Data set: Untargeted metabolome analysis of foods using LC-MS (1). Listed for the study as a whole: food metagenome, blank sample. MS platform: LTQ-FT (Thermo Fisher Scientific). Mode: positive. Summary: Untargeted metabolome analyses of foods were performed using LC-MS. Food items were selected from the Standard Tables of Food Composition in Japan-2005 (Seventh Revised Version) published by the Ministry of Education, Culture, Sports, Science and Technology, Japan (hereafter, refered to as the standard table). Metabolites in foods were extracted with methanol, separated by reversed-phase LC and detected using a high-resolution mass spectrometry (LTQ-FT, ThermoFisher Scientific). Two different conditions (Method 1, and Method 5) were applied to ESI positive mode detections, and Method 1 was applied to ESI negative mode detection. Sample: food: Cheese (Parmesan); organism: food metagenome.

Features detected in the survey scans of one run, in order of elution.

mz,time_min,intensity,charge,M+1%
1367.041,48.63,1.1e6,-,-
1366.755,48.63,6.0e5,1,67
1015.529,48.63,3.2e5,-,-
1062.207,48.63,3.2e5,-,-
1058.385,48.63,2.7e5,-,-
1164.022,48.63,2.6e5,-,-
957.429,48.66,1.3e6,-,-
1063.253,48.66,1.1e6,3,149
957.229,48.66,9.4e5,-,-
1052.657,48.66,5.5e5,-,-
870.208,48.66,5.3e5,-,-
1064.142,48.66,5.0e5,-,-
1058.112,48.66,4.8e5,-,-
957.829,48.66,3.7e5,-,-
1154.915,48.66,3.6e5,-,-
394.576,48.66,3.1e5,-,-
460.347,48.66,3.1e5,-,-
1287.128,48.66,3.0e5,-,-
1454.524,48.66,2.9e5,-,-
870.389,48.66,2.8e5,-,-
957.128,48.68,1.1e6,2,97
1367.471,48.68,7.1e5,-,-
957.027,48.68,5.8e5,2,119
1066.979,48.68,4.8e5,-,-
905.479,48.68,4.1e5,-,-
909.497,48.68,2.9e5,-,-
1415.728,48.68,2.8e5,-,-
1067.078,48.71,1.1e6,1,92
957.329,48.71,1.0e6,-,-
1367.188,48.71,1.0e6,-,-
970.254,48.71,9.7e5,-,-
1366.898,48.71,8.7e5,-,-
1195.907,48.71,6.5e5,1,114
613.777,48.71,6.1e5,-,-
1292.665,48.71,4.7e5,-,-
1186.019,48.71,4.6e5,-,-
1211.658,48.71,3.6e5,3,109
870.298,48.71,3.5e5,-,-
889.983,48.71,3.4e5,-,-
909.246,48.71,3.4e5,2,78
